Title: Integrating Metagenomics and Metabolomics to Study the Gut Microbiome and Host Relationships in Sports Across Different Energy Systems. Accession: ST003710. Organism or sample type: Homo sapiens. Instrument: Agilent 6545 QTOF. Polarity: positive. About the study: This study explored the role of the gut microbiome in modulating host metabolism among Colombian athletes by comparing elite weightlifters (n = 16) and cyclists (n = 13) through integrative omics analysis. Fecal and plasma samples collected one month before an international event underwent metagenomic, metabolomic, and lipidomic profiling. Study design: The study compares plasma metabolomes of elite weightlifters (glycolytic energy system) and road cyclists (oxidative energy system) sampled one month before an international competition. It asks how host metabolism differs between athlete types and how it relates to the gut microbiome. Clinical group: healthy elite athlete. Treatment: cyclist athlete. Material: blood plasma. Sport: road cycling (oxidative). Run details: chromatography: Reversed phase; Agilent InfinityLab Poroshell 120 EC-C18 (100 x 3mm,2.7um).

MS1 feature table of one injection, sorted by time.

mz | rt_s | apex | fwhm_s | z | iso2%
846.538 | 775 | 1.2e3 | 16 | - | -
104.107 | 776 | 7.1e3 | 5 | - | -
646.279 | 776 | 6.3e3 | 6 | 1 | 23
506.361 | 776 | 6.0e3 | 5 | - | -
487.281 | 776 | 4.5e3 | 5 | - | -
613.259 | 776 | 2.3e3 | 7 | - | -
566.342 | 776 | 1.8e3 | 5 | - | -
166.062 | 776 | 1.4e3 | 5 | - | -
691.275 | 776 | 1.4e3 | 4 | - | -
891.356 | 776 | 1.4e3 | 4 | - | -
167.994 | 777 | 1.8e3 | 6 | - | -
463.342 | 777 | 1.7e3 | 16 | - | -
368.426 | 777 | 1.6e3 | 6 | - | -
763.598 | 777 | 1.3e3 | 9 | - | -
595.424 | 777 | 1.3e3 | 6 | - | -
395.240 | 778 | 2.0e3 | 4 | - | -
823.543 | 778 | 1.5e3 | 15 | - | -
805.612 | 778 | 1.3e3 | 19 | - | -
69.070 | 779 | 1.5e3 | 9 | - | -
82.938 | 779 | 1.4e3 | 13 | - | -
135.117 | 780 | 1.9e3 | 12 | - | -
883.498 | 780 | 1.5e3 | 40 | - | -
661.452 | 781 | 2.1e3 | 7 | 1 | -
760.695 | 781 | 1.6e3 | 7 | - | -
551.396 | 781 | 1.5e3 | 9 | - | -
147.081 | 781 | 1.3e3 | 10 | - | -
111.008 | 781 | 1.3e3 | 13 | - | -
575.284 | 782 | 7.2e3 | 7 | 1 | -
468.390 | 782 | 6.3e3 | 7 | 1 | -
473.346 | 782 | 4.6e3 | 6 | 1 | -
617.426 | 782 | 2.9e3 | 8 | - | -
163.112 | 782 | 2.3e3 | 8 | - | -
591.259 | 782 | 1.8e3 | 5 | - | -
451.364 | 782 | 1.7e3 | 4 | - | -
489.321 | 782 | 1.3e3 | 9 | - | -
907.493 | 782 | 1.2e3 | 31 | - | -
454.389 | 783 | 6.8e3 | 5 | 1 | -
232.170 | 783 | 4.3e3 | 6 | 1 | -
228.269 | 783 | 1.9e3 | 23 | - | -
311.165 | 783 | 1.7e3 | 6 | - | -
338.364 | 783 | 1.4e3 | 7 | - | -
311.295 | 784 | 3.5e3 | 5 | - | -
920.453 | 784 | 1.5e3 | 14 | - | -
139.112 | 784 | 1.3e3 | 14 | - | -
381.206 | 785 | 1.8e3 | 5 | - | -
253.253 | 785 | 1.6e3 | 27 | - | -
607.182 | 786 | 8.1e3 | 5 | 1 | -
573.401 | 786 | 3.4e3 | 10 | 1 | -
339.346 | 786 | 3.3e3 | 17 | - | -
291.232 | 786 | 2.4e3 | 13 | - | -
71.940 | 786 | 2.2e3 | 60 | - | -
191.144 | 786 | 1.9e3 | 5 | - | -
107.085 | 786 | 1.5e3 | 23 | - | -
629.165 | 786 | 1.3e3 | 6 | - | -
472.326 | 786 | 1.3e3 | 11 | - | -
281.248 | 787 | 4.5e3 | 16 | 1 | -
517.371 | 787 | 3.2e3 | 6 | - | -
464.314 | 787 | 3.0e3 | 4 | - | -
880.478 | 787 | 3.0e3 | 15 | 1 | -
546.445 | 787 | 2.8e3 | 7 | - | -
548.406 | 787 | 2.7e3 | 13 | - | -
882.493 | 787 | 1.9e3 | 14 | - | -
447.347 | 787 | 1.3e3 | 31 | - | -
324.362 | 787 | 1.3e3 | 9 | - | -
249.186 | 787 | 1.2e3 | 6 | - | -
337.168 | 787 | 1.2e3 | 6 | - | -
504.307 | 788 | 7.9e3 | 4 | - | -
512.416 | 788 | 7.7e3 | 7 | 1 | -
279.232 | 788 | 7.1e3 | 6 | - | -
904.479 | 788 | 4.1e3 | 16 | 1 | -
619.310 | 788 | 3.7e3 | 5 | - | -
787.659 | 788 | 3.7e3 | 12 | - | -
483.370 | 788 | 3.0e3 | 5 | - | -
538.245 | 788 | 2.9e3 | 4 | - | -
221.190 | 788 | 2.4e3 | 5 | - | -
505.350 | 788 | 1.8e3 | 5 | - | -
802.536 | 788 | 1.5e3 | 21 | - | -
310.310 | 788 | 1.4e3 | 4 | - | -
908.507 | 788 | 1.4e3 | 14 | - | -
495.390 | 788 | 1.3e3 | 5 | - | -
299.258 | 788 | 1.3e3 | 16 | - | -
360.291 | 789 | 5.2e3 | 4 | - | -
529.377 | 789 | 3.4e3 | 11 | - | -
478.330 | 789 | 2.9e3 | 61 | 1 | -
884.496 | 789 | 2.4e3 | 20 | - | -
165.091 | 789 | 2.2e3 | 10 | - | -
906.491 | 789 | 2.1e3 | 15 | - | -
95.049 | 789 | 1.9e3 | 5 | - | -
860.501 | 789 | 1.8e3 | 30 | - | -
323.277 | 789 | 1.5e3 | 9 | - | -
98.973 | 789 | 1.3e3 | 16 | - | -
485.349 | 790 | 4.3e3 | 9 | 1 | -
830.568 | 790 | 4.0e3 | 19 | - | -
397.295 | 790 | 3.0e3 | 8 | - | -
271.154 | 790 | 2.1e3 | 7 | - | -
247.206 | 790 | 1.8e3 | 11 | - | -
889.526 | 790 | 1.4e3 | 28 | - | -
725.559 | 790 | 1.3e3 | 23 | - | -
315.181 | 790 | 1.3e3 | 7 | - | -
899.497 | 790 | 1.3e3 | 13 | - | -
